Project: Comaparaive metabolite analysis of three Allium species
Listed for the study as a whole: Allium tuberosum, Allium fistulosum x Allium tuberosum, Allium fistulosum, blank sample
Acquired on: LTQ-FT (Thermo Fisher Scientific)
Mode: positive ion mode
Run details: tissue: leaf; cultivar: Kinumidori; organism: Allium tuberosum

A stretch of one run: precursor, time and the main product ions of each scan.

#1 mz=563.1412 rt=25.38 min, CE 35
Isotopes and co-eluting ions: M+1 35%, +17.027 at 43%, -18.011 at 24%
mass, RA %
247.061, 27
329.097, 86
353.241, 23
371.288, 15
395.078, 16
400.313, 22
421.108, 32
439.093, 22
475.381, 28
477.159, 14
502.967, 22
517.027, 15
519.228, 43
531.420, 34
532.243, 18
533.631, 100
534.319, 56
544.319, 29
545.178, 57
546.489, 20
549.156, 29
553.736, 23

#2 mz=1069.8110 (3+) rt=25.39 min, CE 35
mass, RA %
1009.030, 11
1023.459, 8
1026.422, 16
1027.114, 9
1032.725, 100
1037.368, 11
1055.065, 17
1303.822, 9
1358.500, 15
1360.219, 8
1409.263, 36
1415.856, 14
1443.625, 22
1451.763, 15
1452.506, 10
1456.548, 10
1457.176, 12
1465.417, 34
1466.152, 83
1499.863, 13
1548.346, 31
1549.119, 8

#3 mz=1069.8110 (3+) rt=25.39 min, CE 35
mass, RA %
962.228, 7
990.682, 7
994.398, 11
999.929, 12
1008.766, 11
1013.503, 7
1022.612, 11
1026.299, 12
1032.158, 74
1054.768, 13
1218.642, 10
1357.646, 13
1360.300, 8
1408.499, 14
1415.551, 15
1442.572, 22
1451.216, 12
1465.205, 100
1476.451, 7
1490.276, 6
1499.109, 24
1547.779, 23

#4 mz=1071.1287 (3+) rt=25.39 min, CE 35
mass, RA %
1000.790, 11
1023.462, 18
1027.254, 10
1033.106, 100
1055.342, 9
1358.623, 10
1409.741, 16
1410.531, 13
1417.140, 14
1443.837, 19
1444.718, 9
1452.270, 11
1457.309, 10
1458.101, 8
1465.914, 31
1466.799, 66
1467.677, 8
1478.125, 7
1499.874, 13
1500.648, 12
1548.418, 9
1549.126, 25

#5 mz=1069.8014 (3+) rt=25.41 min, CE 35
mass, RA %
1000.559, 9
1017.307, 9
1023.188, 13
1026.743, 9
1032.166, 12
1032.776, 73
1055.217, 15
1219.218, 8
1304.340, 9
1357.913, 10
1358.781, 9
1409.289, 17
1416.919, 9
1443.454, 33
1451.445, 12
1452.283, 12
1456.909, 10
1465.830, 100
1466.665, 16
1499.870, 16
1548.377, 27
1549.170, 11

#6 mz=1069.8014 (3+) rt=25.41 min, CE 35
mass, RA %
994.532, 8
999.455, 6
1000.062, 11
1008.776, 8
1026.398, 12
1032.266, 54
1054.780, 18
1303.616, 8
1329.142, 6
1357.650, 24
1408.741, 26
1413.768, 6
1415.564, 8
1428.785, 7
1442.402, 25
1443.339, 8
1447.250, 6
1451.239, 13
1456.090, 10
1465.290, 100
1499.312, 15
1547.697, 24

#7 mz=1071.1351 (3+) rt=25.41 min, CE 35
mass, RA %
999.930, 6
1000.886, 8
1009.604, 13
1010.458, 8
1023.664, 11
1027.161, 10
1033.090, 68
1055.386, 18
1358.389, 10
1359.357, 9
1361.489, 8
1409.831, 17
1443.665, 21
1444.531, 7
1452.251, 13
1457.088, 7
1457.850, 9
1465.546, 6
1466.600, 100
1500.679, 10
1548.753, 28
1549.694, 9

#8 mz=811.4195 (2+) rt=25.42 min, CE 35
mass, RA %
665.994, 21
680.072, 84
681.002, 14
722.676, 21
727.491, 5
728.300, 5
736.394, 100
737.046, 99
737.947, 7
788.087, 30
789.086, 8
793.240, 15
793.993, 10
801.758, 15
994.422, 5
1065.483, 13
1066.601, 7
1164.515, 28
1165.580, 16
1166.530, 6
1221.557, 11
1222.599, 7

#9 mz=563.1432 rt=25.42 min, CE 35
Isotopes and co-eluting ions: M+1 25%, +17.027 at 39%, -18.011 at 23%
mass, RA %
247.127, 22
324.130, 44
329.123, 85
400.468, 92
438.895, 37
475.145, 31
475.966, 21
502.145, 22
518.545, 41
519.288, 33
532.317, 21
533.572, 89
534.682, 100
536.652, 26
542.562, 27
544.178, 49
544.981, 55
546.272, 25
547.164, 25
549.245, 27
552.460, 24
553.872, 43

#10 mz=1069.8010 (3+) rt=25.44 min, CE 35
mass, RA %
1000.010, 11
1023.001, 14
1023.616, 7
1026.629, 13
1032.616, 100
1033.315, 14
1054.813, 10
1273.248, 7
1304.224, 9
1358.108, 22
1359.009, 8
1409.215, 29
1410.003, 8
1415.711, 11
1443.259, 45
1451.846, 21
1456.815, 10
1465.428, 54
1466.231, 85
1477.378, 8
1500.278, 17
1548.338, 32

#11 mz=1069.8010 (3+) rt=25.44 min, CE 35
mass, RA %
971.802, 9
999.622, 10
1008.660, 12
1017.114, 9
1022.966, 10
1026.343, 13
1032.344, 94
1054.928, 16
1218.834, 10
1357.526, 16
1377.639, 9
1406.852, 9
1408.663, 14
1415.964, 10
1428.952, 12
1442.872, 41
1451.489, 10
1456.172, 13
1465.494, 100
1499.477, 11
1547.638, 21
1548.254, 11

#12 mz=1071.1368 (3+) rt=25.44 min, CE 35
mass, RA %
1000.775, 10
1010.309, 11
1023.466, 10
1027.042, 18
1032.642, 34
1033.257, 100
1036.752, 11
1055.522, 15
1358.783, 22
1409.496, 12
1410.222, 20
1416.602, 12
1443.775, 21
1444.566, 10
1452.704, 16
1457.240, 11
1465.941, 53
1466.595, 59
1467.353, 38
1499.988, 10
1540.275, 11
1548.961, 32

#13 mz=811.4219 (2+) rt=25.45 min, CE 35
mass, RA %
666.088, 13
680.099, 45
680.997, 8
722.332, 5
723.098, 6
736.575, 100
737.531, 20
788.176, 20
789.052, 4
793.578, 9
801.689, 6
994.492, 4
1065.419, 7
1066.312, 4
1164.571, 18
1165.583, 9
1221.592, 6
1222.655, 5

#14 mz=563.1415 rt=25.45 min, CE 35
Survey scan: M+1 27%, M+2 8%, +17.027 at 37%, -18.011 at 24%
mass, RA %
247.134, 20
311.115, 40
324.154, 24
325.260, 13
329.215, 25
371.332, 19
400.806, 29
438.990, 38
475.463, 38
481.057, 16
501.978, 24
517.054, 14
519.214, 25
531.837, 15
533.634, 100
534.410, 60
541.615, 14
544.169, 28
545.034, 47
547.949, 17
549.107, 40
553.630, 22

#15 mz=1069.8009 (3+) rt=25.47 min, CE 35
mass, RA %
940.170, 8
1023.277, 15
1026.615, 19
1032.706, 100
1055.142, 11
1304.041, 8
1358.184, 21
1408.915, 11
1409.734, 23
1415.422, 11
1416.286, 12
1417.033, 8
1443.287, 33
1444.123, 12
1456.810, 10
1465.447, 44
1466.188, 88
1477.499, 9
1499.344, 12
1500.140, 15
1547.937, 12
1548.669, 19

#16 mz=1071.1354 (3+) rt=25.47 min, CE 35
mass, RA %
1000.518, 13
1023.563, 12
1027.124, 17
1033.087, 100
1036.702, 10
1055.625, 22
1304.777, 11
1358.800, 14
1359.668, 10
1409.936, 13
1410.663, 14
1443.335, 19
1443.958, 10
1444.732, 11
1456.989, 10
1465.975, 52
1466.620, 36
1467.335, 44
1500.249, 17
1501.280, 9
1548.709, 16
1549.324, 26

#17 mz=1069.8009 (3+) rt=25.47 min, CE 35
mass, RA %
944.365, 8
990.825, 7
994.125, 7
1003.835, 8
1008.402, 16
1009.620, 10
1013.767, 8
1022.887, 11
1026.312, 17
1032.323, 52
1049.247, 10
1054.382, 7
1218.610, 8
1303.909, 10
1359.793, 10
1391.725, 9
1408.664, 19
1433.597, 14
1442.722, 37
1456.447, 11
1465.330, 100
1547.658, 16

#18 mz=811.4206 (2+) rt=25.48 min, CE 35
mass, RA %
666.123, 11
680.131, 49
681.104, 9
722.658, 13
736.607, 100
737.511, 21
788.140, 22
789.108, 5
793.221, 8
794.025, 5
801.828, 6
994.485, 5
1065.498, 6
1066.503, 4
1164.529, 17
1165.569, 12
1221.641, 8

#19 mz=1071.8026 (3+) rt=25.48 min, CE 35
mass, RA %
1000.730, 18
1010.110, 13
1023.964, 13
1027.532, 22
1033.035, 27
1033.674, 100
1056.013, 23
1358.877, 14
1359.624, 14
1409.837, 14
1410.690, 23
1417.583, 11
1444.379, 22
1445.160, 19
1452.879, 15
1466.118, 11
1466.915, 98
1467.744, 46
1500.379, 12
1501.133, 15
1549.566, 36
1550.278, 22

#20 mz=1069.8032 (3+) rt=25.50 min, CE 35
mass, RA %
1014.393, 7
1017.423, 7
1023.550, 16
1026.038, 6
1026.905, 10
1032.160, 8
1032.764, 77
1037.418, 8
1054.947, 8
1357.886, 8
1359.186, 10
1409.042, 14
1409.768, 14
1416.356, 15
1443.260, 32
1451.773, 18
1457.167, 10
1465.198, 7
1465.933, 100
1466.721, 15
1500.292, 12
1548.282, 29

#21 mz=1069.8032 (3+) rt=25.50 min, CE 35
mass, RA %
971.083, 9
999.893, 11
1002.657, 12
1008.588, 11
1022.752, 18
1026.279, 14
1032.238, 65
1035.846, 9
1054.583, 13
1272.555, 10
1303.664, 9
1357.511, 14
1399.678, 10
1408.392, 15
1414.446, 11
1415.820, 19
1442.634, 26
1451.586, 16
1465.307, 100
1476.746, 11
1499.254, 19
1547.869, 32

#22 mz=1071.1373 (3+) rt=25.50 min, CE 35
mass, RA %
1009.399, 12
1023.407, 10
1026.970, 16
1027.653, 9
1033.109, 100
1033.862, 9
1055.559, 18
1304.727, 9
1358.442, 13
1409.785, 25
1417.053, 12
1443.699, 28
1444.610, 8
1452.347, 17
1457.597, 9
1465.968, 45
1466.587, 55
1467.292, 32
1500.145, 15
1500.981, 12
1548.826, 21
1549.602, 8

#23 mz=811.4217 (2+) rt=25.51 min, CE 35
mass, RA %
665.901, 6
666.557, 6
679.814, 32
680.579, 26
722.611, 14
727.641, 4
736.597, 100
737.470, 17
788.065, 23
789.116, 5
793.476, 7
801.743, 6
1065.512, 8
1066.583, 6
1164.546, 17
1165.567, 10
1221.630, 6

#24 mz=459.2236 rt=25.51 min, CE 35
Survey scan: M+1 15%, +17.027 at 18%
mass, RA %
193.184, 26
204.931, 20
211.217, 94
213.182, 21
264.972, 37
295.105, 21
318.313, 26
337.254, 23
353.104, 26
368.957, 28
373.319, 45
387.405, 41
394.390, 31
414.363, 26
422.817, 65
429.137, 25
439.078, 24
441.123, 100
441.975, 69
442.989, 68
444.293, 69
450.787, 59

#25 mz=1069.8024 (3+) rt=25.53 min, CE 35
mass, RA %
994.263, 12
1023.170, 11
1026.639, 21
1032.645, 100
1036.381, 9
1046.578, 9
1054.946, 9
1055.547, 10
1219.097, 9
1304.240, 14
1357.785, 11
1358.557, 19
1409.158, 39
1410.034, 9
1416.235, 15
1442.468, 9
1443.419, 39
1451.727, 22
1465.413, 59
1466.246, 85
1499.837, 24
1548.441, 44

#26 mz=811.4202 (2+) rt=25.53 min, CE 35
mass, RA %
666.125, 20
667.076, 6
680.083, 82
681.047, 12
722.688, 20
723.617, 5
728.100, 6
736.315, 82
737.185, 100
788.144, 29
789.112, 9
793.220, 11
794.112, 10
801.619, 10
994.451, 6
1065.515, 11
1066.493, 6
1164.601, 23
1165.592, 14
1166.646, 5
1221.673, 10
1222.659, 7

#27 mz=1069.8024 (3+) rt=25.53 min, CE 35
mass, RA %
1008.597, 13
1022.841, 13
1026.233, 19
1032.245, 87
1036.006, 10
1037.163, 8
1054.561, 15
1272.528, 9
1303.487, 8
1357.732, 21
1360.280, 10
1408.544, 17
1409.155, 15
1415.733, 11
1442.805, 52
1451.048, 12
1451.677, 9
1456.486, 13
1465.302, 100
1499.078, 14
1547.758, 34
1555.043, 8

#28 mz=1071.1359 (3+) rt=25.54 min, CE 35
mass, RA %
1000.581, 9
1009.174, 7
1010.413, 9
1023.558, 15
1027.099, 12
1033.018, 100
1055.493, 26
1219.262, 6
1304.298, 6
1305.177, 7
1358.761, 14
1409.530, 14
1410.282, 15
1416.806, 11
1443.524, 14
1444.168, 17
1452.698, 16
1465.901, 43
1466.740, 74
1500.309, 14
1548.968, 36
1549.706, 7

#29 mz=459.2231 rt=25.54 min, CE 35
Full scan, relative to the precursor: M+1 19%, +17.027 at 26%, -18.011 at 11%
mass, RA %
211.179, 44
289.207, 22
291.135, 17
333.666, 23
367.452, 26
370.947, 13
373.159, 13
376.426, 20
382.989, 14
385.184, 13
399.148, 14
413.278, 27
414.452, 22
415.296, 22
427.124, 27
430.234, 15
431.105, 43
440.413, 46
441.200, 72
442.201, 20
443.061, 100
443.968, 78

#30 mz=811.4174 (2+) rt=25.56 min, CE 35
mass, RA %
666.043, 13
680.117, 48
681.062, 8
722.644, 14
728.044, 5
736.587, 100
737.548, 20
788.003, 17
788.973, 7
793.202, 7
801.730, 5
1065.487, 6
1066.492, 5
1164.621, 20
1165.554, 8
1221.596, 8
1222.601, 5

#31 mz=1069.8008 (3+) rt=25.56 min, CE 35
mass, RA %
972.591, 8
1000.136, 9
1009.971, 9
1022.929, 13
1026.527, 20
1032.235, 94
1032.910, 30
1036.563, 9
1055.311, 14
1357.786, 19
1360.940, 8
1408.868, 29
1415.958, 13
1433.871, 8
1442.766, 31
1451.636, 11
1456.386, 11
1465.360, 100
1466.111, 29
1499.466, 17
1547.961, 32
1548.734, 10

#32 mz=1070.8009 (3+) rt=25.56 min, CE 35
mass, RA %
967.990, 12
1009.205, 14
1023.709, 18
1027.142, 19
1032.495, 50
1033.130, 92
1055.348, 31
1219.516, 12
1304.180, 15
1358.474, 30
1409.295, 28
1410.155, 19
1443.702, 40
1444.710, 14
1452.586, 21
1457.148, 19
1465.838, 100
1466.567, 60
1467.207, 20
1500.293, 28
1548.469, 21
1549.097, 26

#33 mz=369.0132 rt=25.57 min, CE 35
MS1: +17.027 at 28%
mass, RA %
112.975, 7
136.992, 6
154.933, 100
214.952, 32
294.063, 12
295.145, 4

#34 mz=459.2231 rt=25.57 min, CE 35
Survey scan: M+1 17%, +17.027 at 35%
mass, RA %
211.109, 69
245.245, 19
253.029, 18
267.231, 20
270.052, 16
277.182, 21
297.134, 20
321.912, 24
337.046, 17
363.285, 16
399.143, 48
405.420, 19
413.098, 23
413.915, 25
415.331, 84
423.183, 65
438.172, 31
440.348, 18
441.253, 45
442.093, 31
443.026, 100
445.462, 18

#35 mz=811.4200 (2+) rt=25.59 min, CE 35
mass, RA %
666.054, 13
680.079, 51
681.022, 10
722.630, 12
727.752, 5
736.619, 100
737.493, 23
788.096, 18
789.024, 5
793.222, 9
801.780, 8
1065.480, 7
1164.576, 14
1165.531, 9
1221.557, 7

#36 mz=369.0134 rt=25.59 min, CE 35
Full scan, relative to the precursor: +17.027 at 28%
mass, RA %
112.874, 7
137.010, 5
154.986, 100
214.948, 33
294.081, 4

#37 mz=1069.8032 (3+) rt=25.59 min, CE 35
mass, RA %
1010.285, 10
1023.311, 16
1026.441, 10
1027.140, 9
1032.285, 56
1032.915, 42
1055.733, 9
1304.382, 13
1358.111, 9
1358.844, 13
1386.558, 10
1409.148, 12
1416.305, 11
1442.717, 9
1443.582, 21
1451.465, 12
1465.727, 100
1466.564, 28
1486.027, 9
1499.855, 11
1548.162, 25
1548.984, 14

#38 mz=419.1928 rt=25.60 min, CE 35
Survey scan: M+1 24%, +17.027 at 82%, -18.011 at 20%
mass, RA %
144.035, 31
252.082, 37
255.061, 15
257.312, 15
270.074, 31
288.160, 84
305.181, 14
315.296, 10
333.126, 16
337.236, 14
355.733, 15
359.180, 20
373.907, 20
378.185, 100
390.308, 12
391.144, 16
396.157, 8
400.908, 29
402.096, 11
403.049, 31
405.145, 12
411.398, 13

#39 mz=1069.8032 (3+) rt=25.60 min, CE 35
mass, RA %
967.613, 8
999.973, 7
1022.597, 8
1032.313, 95
1054.953, 15
1272.731, 7
1304.065, 11
1344.068, 8
1357.881, 23
1359.231, 8
1360.503, 10
1414.453, 7
1433.873, 9
1442.417, 9
1443.102, 16
1451.035, 15
1451.709, 14
1456.503, 11
1465.418, 100
1499.165, 17
1499.880, 12
1547.886, 19

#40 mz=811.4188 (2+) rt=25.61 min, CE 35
mass, RA %
665.790, 6
666.564, 7
680.097, 43
681.067, 7
722.619, 14
736.582, 100
737.560, 14
788.114, 18
793.179, 7
794.034, 4
802.001, 5
1065.475, 6
1164.576, 15
1165.538, 9
1221.498, 6
1222.535, 5

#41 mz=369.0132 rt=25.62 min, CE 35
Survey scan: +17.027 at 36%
mass, RA %
112.956, 6
137.039, 6
154.928, 100
215.057, 34

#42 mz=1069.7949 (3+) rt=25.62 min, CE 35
mass, RA %
999.785, 12
1023.035, 13
1026.562, 13
1032.420, 100
1054.910, 20
1218.714, 8
1357.418, 8
1358.313, 12
1408.893, 28
1409.762, 10
1416.268, 8
1442.434, 9
1443.242, 23
1451.411, 15
1456.886, 11
1465.412, 79
1466.101, 37
1466.747, 9
1499.016, 7
1499.954, 15
1547.894, 25
1548.605, 10

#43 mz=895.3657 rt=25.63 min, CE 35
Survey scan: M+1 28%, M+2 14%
mass, RA %
548.254, 11
568.321, 4
580.212, 15
683.283, 10
701.131, 58
733.232, 100
740.217, 6
772.268, 5
863.202, 28

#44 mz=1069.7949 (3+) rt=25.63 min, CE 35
mass, RA %
1008.599, 10
1013.490, 18
1022.969, 19
1026.431, 11
1032.361, 100
1054.541, 11
1303.898, 17
1343.776, 10
1358.139, 22
1408.782, 22
1415.469, 13
1416.151, 17
1428.612, 11
1442.228, 23
1442.942, 15
1451.142, 17
1451.746, 15
1465.381, 91
1489.961, 10
1499.348, 16
1547.523, 19
1548.193, 10

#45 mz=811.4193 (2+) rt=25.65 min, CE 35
mass, RA %
666.089, 12
679.811, 28
680.521, 30
722.640, 14
736.614, 100
737.501, 20
787.884, 10
788.596, 14
793.341, 7
801.968, 7
1065.558, 9
1164.518, 18
1165.581, 11
1221.495, 7
1222.531, 5

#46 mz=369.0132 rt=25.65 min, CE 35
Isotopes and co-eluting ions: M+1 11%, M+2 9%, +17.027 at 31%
mass, RA %
112.953, 5
136.944, 7
154.895, 100
215.072, 33

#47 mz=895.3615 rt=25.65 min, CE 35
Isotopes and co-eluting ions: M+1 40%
mass, RA %
548.198, 12
568.201, 4
580.148, 20
683.261, 8
700.622, 6
701.269, 53
733.175, 100
740.236, 7
772.257, 5
862.566, 5
863.295, 27

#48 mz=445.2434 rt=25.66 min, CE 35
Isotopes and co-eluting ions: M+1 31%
mass, RA %
144.034, 4
283.294, 5
290.139, 9
307.211, 48
308.269, 100
325.077, 5
341.025, 6
383.341, 6
400.321, 6
401.320, 13
403.158, 8
406.005, 5
409.081, 4
417.169, 4
427.230, 21
428.896, 51
430.029, 5
435.839, 4

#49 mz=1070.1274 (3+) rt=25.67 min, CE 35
mass, RA %
1026.522, 18
1027.720, 9
1032.192, 86
1032.988, 19
1049.437, 10
1054.665, 15
1329.097, 9
1357.598, 18
1360.909, 14
1408.499, 15
1409.739, 11
1416.537, 9
1442.470, 15
1443.427, 15
1451.870, 15
1456.443, 14
1465.379, 100
1466.214, 31
1499.154, 12
1500.081, 10
1547.434, 19
1548.357, 18

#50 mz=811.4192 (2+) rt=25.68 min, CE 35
mass, RA %
666.105, 12
679.808, 28
680.506, 35
722.280, 7
723.030, 8
736.600, 100
737.537, 14
787.825, 11
788.625, 11
793.613, 7
801.731, 7
1065.506, 6
1164.549, 15
1165.513, 10
1221.608, 7

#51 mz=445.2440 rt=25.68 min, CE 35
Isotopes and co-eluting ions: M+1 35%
mass, RA %
283.217, 10
290.110, 4
305.063, 6
306.328, 30
307.252, 61
308.247, 100
325.165, 5
341.152, 5
358.733, 6
359.424, 5
399.177, 4
401.142, 10
403.361, 6
409.344, 8
413.204, 6
418.306, 8
424.874, 4
426.973, 29
429.078, 34
430.218, 9
436.280, 5

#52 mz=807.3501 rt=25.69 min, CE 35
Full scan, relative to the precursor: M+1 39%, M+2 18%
mass, RA %
613.252, 31
645.260, 14
652.287, 6
684.165, 5
775.205, 100

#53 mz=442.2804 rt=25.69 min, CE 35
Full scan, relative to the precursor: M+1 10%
mass, RA %
288.271, 6
306.201, 100

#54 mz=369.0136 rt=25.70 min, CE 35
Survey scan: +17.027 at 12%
mass, RA %
112.997, 7
137.026, 5
153.010, 4
154.928, 100
177.026, 11
197.039, 5
215.028, 35
308.782, 4
315.271, 4
323.075, 5
325.201, 6
327.134, 10
350.862, 13
353.058, 24

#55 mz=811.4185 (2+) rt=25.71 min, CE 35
mass, RA %
308.183, 6
666.049, 24
680.104, 88
681.002, 14
722.641, 28
723.603, 5
728.102, 6
736.311, 100
736.919, 91
737.541, 30
788.133, 33
788.989, 7
793.124, 9
794.042, 9
801.717, 11
994.449, 5
1065.513, 12
1066.420, 7
1164.481, 28
1165.495, 19
1221.559, 11
1222.620, 8

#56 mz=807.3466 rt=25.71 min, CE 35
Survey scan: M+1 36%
mass, RA %
613.163, 36
645.171, 12
652.184, 5
684.159, 6
775.210, 100

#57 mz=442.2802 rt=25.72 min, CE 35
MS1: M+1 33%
mass, RA %
288.233, 5
306.171, 100

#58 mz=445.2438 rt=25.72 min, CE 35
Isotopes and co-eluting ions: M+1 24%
mass, RA %
213.105, 5
231.200, 5
271.329, 5
306.157, 18
307.252, 54
308.268, 100
321.194, 7
327.391, 4
340.960, 4
358.812, 5
369.236, 4
399.048, 7
401.323, 10
409.179, 5
416.789, 5
425.148, 6
427.127, 23
429.234, 19
430.276, 9

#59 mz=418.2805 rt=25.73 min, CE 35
mass, RA %
144.187, 30
187.115, 8
204.985, 5
246.199, 8
270.150, 28
288.123, 100

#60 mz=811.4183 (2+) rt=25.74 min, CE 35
mass, RA %
666.031, 11
679.813, 28
680.580, 27
722.367, 6
723.023, 10
736.572, 100
737.501, 23
788.189, 19
789.050, 5
793.213, 7
801.594, 6
994.490, 4
1065.480, 6
1066.454, 5
1164.467, 16
1165.541, 10
1221.523, 6
1222.531, 5

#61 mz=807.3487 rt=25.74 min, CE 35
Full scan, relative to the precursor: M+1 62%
mass, RA %
613.311, 32
645.191, 14
652.296, 6
684.167, 6
775.267, 100

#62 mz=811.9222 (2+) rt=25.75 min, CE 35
mass, RA %
666.262, 12
667.001, 5
680.254, 38
681.049, 21
722.802, 13
723.498, 7
728.097, 5
736.859, 100
737.612, 33
788.541, 23
793.662, 8
802.169, 9
995.442, 4
1066.453, 7
1164.577, 7
1165.552, 19
1166.599, 7
1222.727, 7

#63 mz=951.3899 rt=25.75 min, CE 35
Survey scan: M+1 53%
mass, RA %
757.203, 18
789.272, 14
796.239, 23
828.316, 7
901.399, 5
919.251, 100
